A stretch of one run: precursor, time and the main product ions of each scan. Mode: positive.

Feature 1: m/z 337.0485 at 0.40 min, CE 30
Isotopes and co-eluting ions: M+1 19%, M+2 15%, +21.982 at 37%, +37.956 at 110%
| m/z | rel. int. |
|---|---|
| 101.9185 | 9 |
| 138.9382 | 30 |
| 265.0639 | 31 |
| 309.0540 | 15 |
| 337.0485 | 100 |

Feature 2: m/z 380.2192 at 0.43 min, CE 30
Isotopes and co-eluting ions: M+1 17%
| m/z | rel. int. |
|---|---|
| 52.8431 | 65 |
| 69.3623 | 65 |
| 91.5556 | 100 |
| 95.6684 | 67 |
| 96.3000 | 61 |
| 104.2137 | 58 |
| 119.9799 | 65 |
| 137.3477 | 66 |
| 175.9960 | 68 |

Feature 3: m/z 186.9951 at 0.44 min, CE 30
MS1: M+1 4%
| m/z | rel. int. |
|---|---|
| 88.0221 | 8 |
| 104.9927 | 100 |

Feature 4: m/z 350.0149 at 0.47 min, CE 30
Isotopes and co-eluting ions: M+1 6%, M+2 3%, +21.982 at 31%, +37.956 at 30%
| m/z | rel. int. |
|---|---|
| 112.0662 | 21 |
| 182.0699 | 22 |
| 190.0141 | 34 |
| 190.0509 | 100 |
| 262.0383 | 35 |

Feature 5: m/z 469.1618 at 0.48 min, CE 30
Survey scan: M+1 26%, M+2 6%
| m/z | rel. int. |
|---|---|
| 61.8801 | 30 |
| 65.2959 | 32 |
| 91.5540 | 100 |
| 94.4143 | 33 |
| 119.7098 | 36 |
| 129.3582 | 36 |
| 451.7330 | 35 |

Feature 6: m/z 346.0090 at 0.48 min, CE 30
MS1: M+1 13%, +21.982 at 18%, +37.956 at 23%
| m/z | rel. int. |
|---|---|
| 71.0954 | 63 |
| 112.0997 | 100 |
| 137.9859 | 59 |
| 173.2258 | 66 |
| 213.2139 | 70 |
| 280.0620 | 63 |
| 341.7170 | 64 |

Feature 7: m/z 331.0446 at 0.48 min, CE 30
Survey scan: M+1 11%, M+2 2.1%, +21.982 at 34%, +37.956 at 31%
| m/z | rel. int. |
|---|---|
| 72.9639 | 51 |
| 98.9846 | 68 |
| 111.8872 | 51 |
| 132.1473 | 58 |
| 163.0271 | 55 |
| 243.0655 | 100 |
| 295.7463 | 70 |
| 305.0651 | 58 |

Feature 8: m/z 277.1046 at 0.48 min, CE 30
| m/z | rel. int. |
|---|---|
| 54.0570 | 9 |
| 63.9607 | 9 |
| 67.8981 | 9 |
| 96.9286 | 16 |
| 112.8960 | 100 |
| 163.9988 | 11 |
| 179.0173 | 12 |
| 277.1044 | 35 |

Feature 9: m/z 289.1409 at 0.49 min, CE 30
| m/z | rel. int. |
|---|---|
| 76.9538 | 30 |
| 120.9662 | 42 |
| 162.9768 | 76 |
| 289.1401 | 100 |

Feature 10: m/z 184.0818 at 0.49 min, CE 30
| m/z | rel. int. |
|---|---|
| 86.0971 | 40 |
| 119.0195 | 100 |
| 119.8774 | 30 |
| 124.9997 | 38 |
| 142.0354 | 36 |

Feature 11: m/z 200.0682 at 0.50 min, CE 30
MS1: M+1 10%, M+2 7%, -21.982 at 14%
| m/z | rel. int. |
|---|---|
| 50.6163 | 26 |
| 75.3082 | 29 |
| 83.6794 | 28 |
| 91.5548 | 100 |
| 92.5758 | 32 |
| 98.7289 | 28 |
| 100.6597 | 28 |
| 104.3524 | 28 |
| 142.9376 | 34 |

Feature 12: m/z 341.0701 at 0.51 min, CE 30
| m/z | rel. int. |
|---|---|
| 60.0454 | 25 |
| 81.0798 | 24 |
| 82.9824 | 24 |
| 85.0140 | 31 |
| 160.9021 | 39 |
| 176.8754 | 100 |

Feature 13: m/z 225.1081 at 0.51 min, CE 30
| m/z | rel. int. |
|---|---|
| 78.9322 | 10 |
| 101.0090 | 11 |
| 119.0191 | 47 |
| 137.0296 | 27 |
| 142.0349 | 100 |
| 160.0455 | 38 |
| 161.0659 | 39 |
| 179.0766 | 20 |

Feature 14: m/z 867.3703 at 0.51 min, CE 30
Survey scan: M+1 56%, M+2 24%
| m/z | rel. int. |
|---|---|
| 121.8984 | 17 |
| 233.1952 | 16 |
| 250.1530 | 17 |
| 294.9193 | 19 |
| 299.2030 | 16 |
| 453.1669 | 100 |
| 654.8094 | 18 |

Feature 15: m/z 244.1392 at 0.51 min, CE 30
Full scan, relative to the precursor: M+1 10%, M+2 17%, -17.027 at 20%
| m/z | rel. int. |
|---|---|
| 101.0093 | 17 |
| 119.0195 | 100 |
| 120.9666 | 18 |
| 137.0299 | 33 |
| 142.0350 | 58 |
| 161.0660 | 46 |
| 179.0760 | 46 |

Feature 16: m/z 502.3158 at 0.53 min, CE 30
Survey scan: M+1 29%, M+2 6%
| m/z | rel. int. |
|---|---|
| 88.1129 | 100 |
| 94.0542 | 9 |
| 172.1849 | 8 |
| 174.2027 | 9 |
| 189.0516 | 10 |
| 224.8584 | 10 |
| 349.3621 | 10 |
| 473.7235 | 10 |

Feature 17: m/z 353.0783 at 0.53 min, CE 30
| m/z | rel. int. |
|---|---|
| 51.6592 | 25 |
| 51.8520 | 26 |
| 58.7131 | 30 |
| 61.7104 | 25 |
| 62.4715 | 27 |
| 91.5531 | 100 |
| 190.3936 | 34 |

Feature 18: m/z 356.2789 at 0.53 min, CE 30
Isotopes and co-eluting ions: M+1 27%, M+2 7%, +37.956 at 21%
| m/z | rel. int. |
|---|---|
| 53.5200 | 48 |
| 59.1216 | 45 |
| 61.1582 | 48 |
| 85.0294 | 100 |
| 91.5521 | 79 |
| 95.3471 | 47 |
| 221.4525 | 50 |
| 344.9735 | 62 |

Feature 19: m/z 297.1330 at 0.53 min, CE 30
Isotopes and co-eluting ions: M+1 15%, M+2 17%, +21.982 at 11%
| m/z | rel. int. |
|---|---|
| 133.0648 | 100 |
| 167.0059 | 13 |
| 243.7448 | 13 |
| 256.2626 | 23 |

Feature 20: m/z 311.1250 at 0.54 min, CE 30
| m/z | rel. int. |
|---|---|
| 69.8899 | 65 |
| 114.8938 | 95 |
| 121.9624 | 79 |
| 166.9191 | 79 |
| 212.9521 | 100 |

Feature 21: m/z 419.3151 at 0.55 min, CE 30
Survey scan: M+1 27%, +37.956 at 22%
| m/z | rel. int. |
|---|---|
| 57.0708 | 46 |
| 71.0863 | 100 |
| 85.1021 | 52 |
| 149.0242 | 85 |
| 175.8473 | 58 |
| 288.7497 | 53 |

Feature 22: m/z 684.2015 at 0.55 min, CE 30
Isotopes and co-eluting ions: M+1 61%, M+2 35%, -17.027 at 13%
| m/z | rel. int. |
|---|---|
| 53.0165 | 64 |
| 69.0068 | 83 |
| 225.2061 | 92 |
| 341.4000 | 86 |
| 445.3902 | 89 |
| 454.3859 | 100 |
| 489.9337 | 100 |
| 609.8542 | 92 |
| 681.1652 | 98 |

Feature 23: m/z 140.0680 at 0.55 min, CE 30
| m/z | rel. int. |
|---|---|
| 74.0973 | 34 |
| 98.9848 | 13 |
| 114.0890 | 11 |
| 117.1174 | 9 |
| 140.0684 | 100 |

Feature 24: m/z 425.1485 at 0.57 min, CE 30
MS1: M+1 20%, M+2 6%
| m/z | rel. int. |
|---|---|
| 141.8877 | 47 |
| 198.8160 | 43 |
| 199.9774 | 45 |
| 357.0442 | 51 |
| 374.2027 | 50 |
| 408.0139 | 57 |
| 425.1467 | 100 |

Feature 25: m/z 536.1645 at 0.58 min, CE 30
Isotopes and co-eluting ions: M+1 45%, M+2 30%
| m/z | rel. int. |
|---|---|
| 86.8753 | 30 |
| 167.0553 | 59 |
| 299.0608 | 100 |
| 401.9081 | 38 |
| 488.1573 | 40 |

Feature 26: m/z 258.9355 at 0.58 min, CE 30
| m/z | rel. int. |
|---|---|
| 94.9302 | 100 |
| 100.0838 | 24 |
| 175.2213 | 22 |
| 194.0463 | 20 |

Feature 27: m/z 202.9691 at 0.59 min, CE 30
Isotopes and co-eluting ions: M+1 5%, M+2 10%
| m/z | rel. int. |
|---|---|
| 55.7244 | 42 |
| 56.1624 | 41 |
| 91.5508 | 96 |
| 91.5562 | 100 |
| 97.6033 | 48 |
| 119.0192 | 54 |
| 120.9671 | 62 |
| 160.3421 | 53 |

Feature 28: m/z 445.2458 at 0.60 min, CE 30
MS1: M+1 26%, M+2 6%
| m/z | rel. int. |
|---|---|
| 55.4026 | 7 |
| 57.8694 | 7 |
| 59.0614 | 100 |
| 72.6375 | 9 |
| 85.7699 | 8 |
| 91.5532 | 42 |
| 126.2126 | 9 |
| 136.8317 | 8 |

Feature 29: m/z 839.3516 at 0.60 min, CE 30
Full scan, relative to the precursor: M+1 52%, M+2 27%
| m/z | rel. int. |
|---|---|
| 88.9781 | 66 |
| 333.9534 | 82 |
| 416.2744 | 96 |
| 425.1487 | 95 |
| 468.4536 | 88 |
| 703.3947 | 85 |
| 750.6145 | 100 |
| 752.3452 | 85 |

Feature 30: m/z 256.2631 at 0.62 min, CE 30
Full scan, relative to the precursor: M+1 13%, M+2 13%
| m/z | rel. int. |
|---|---|
| 98.1318 | 90 |
| 156.1929 | 98 |
| 256.2625 | 100 |

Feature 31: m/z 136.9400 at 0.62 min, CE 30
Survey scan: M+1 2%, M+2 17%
| m/z | rel. int. |
|---|---|
| 78.9212 | 100 |
| 104.0212 | 99 |

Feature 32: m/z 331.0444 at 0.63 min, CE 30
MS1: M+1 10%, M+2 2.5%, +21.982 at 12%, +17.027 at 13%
| m/z | rel. int. |
|---|---|
| 98.9847 | 100 |
| 111.0147 | 51 |
| 225.2288 | 57 |
| 292.1131 | 66 |

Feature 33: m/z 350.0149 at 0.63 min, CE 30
| m/z | rel. int. |
|---|---|
| 53.8834 | 17 |
| 78.8651 | 20 |
| 91.5536 | 55 |
| 105.2241 | 18 |
| 190.0509 | 100 |
| 197.0069 | 20 |
| 205.3518 | 17 |
| 243.3354 | 20 |
| 252.3163 | 17 |
| 266.6169 | 19 |
| 302.5782 | 22 |

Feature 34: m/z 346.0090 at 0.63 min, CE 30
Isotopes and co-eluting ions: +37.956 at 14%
| m/z | rel. int. |
|---|---|
| 83.8960 | 32 |
| 112.1001 | 100 |
| 195.0427 | 49 |
| 195.2488 | 39 |

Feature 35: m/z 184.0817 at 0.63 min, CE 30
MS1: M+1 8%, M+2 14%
| m/z | rel. int. |
|---|---|
| 60.0251 | 28 |
| 72.9962 | 28 |
| 84.9154 | 28 |
| 86.0972 | 53 |
| 119.0192 | 100 |
| 137.0297 | 57 |
| 142.0352 | 61 |

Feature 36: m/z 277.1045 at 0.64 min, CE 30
| m/z | rel. int. |
|---|---|
| 60.9087 | 40 |
| 157.0487 | 46 |
| 168.8786 | 49 |
| 174.1127 | 91 |
| 277.1050 | 100 |

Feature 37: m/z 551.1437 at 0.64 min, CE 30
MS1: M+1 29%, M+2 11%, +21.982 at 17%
| m/z | rel. int. |
|---|---|
| 52.7164 | 38 |
| 70.2738 | 44 |
| 75.6433 | 49 |
| 79.9913 | 43 |
| 91.5548 | 100 |
| 166.5378 | 45 |
| 420.9201 | 61 |

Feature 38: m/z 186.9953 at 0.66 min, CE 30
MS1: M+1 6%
| m/z | rel. int. |
|---|---|
| 79.0331 | 13 |
| 83.0862 | 27 |
| 88.0221 | 53 |
| 104.9928 | 100 |

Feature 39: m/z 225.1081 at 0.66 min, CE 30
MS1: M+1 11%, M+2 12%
| m/z | rel. int. |
|---|---|
| 101.0090 | 9 |
| 117.9727 | 7 |
| 119.0194 | 58 |
| 124.0251 | 10 |
| 137.0295 | 24 |
| 142.0350 | 100 |
| 160.0457 | 46 |
| 161.0667 | 30 |
| 179.0767 | 29 |

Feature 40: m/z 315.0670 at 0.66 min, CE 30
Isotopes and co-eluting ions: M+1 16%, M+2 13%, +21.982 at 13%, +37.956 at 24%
| m/z | rel. int. |
|---|---|
| 57.0483 | 15 |
| 141.8711 | 18 |
| 149.0598 | 26 |
| 162.0304 | 17 |
| 315.0667 | 100 |

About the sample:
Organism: Homo sapiens
Instrument: Thermo Q Exactive Orbitrap
Study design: Untargeted lipidomics of whole blood from patients with maple syrup urine disease (MSUD), MSUD patients after liver transplantation, and healthy controls. The study asks how blood lipid profiles differ between these groups.
Method: reversed-phase C18, positive mode
Material: whole blood
Clinical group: healthy control
Extract: methanol
Sample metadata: chromatography: Reversed phase; Phenomenex Kinetex C18 (30 x 2.1mm,1.7um)
Dataset: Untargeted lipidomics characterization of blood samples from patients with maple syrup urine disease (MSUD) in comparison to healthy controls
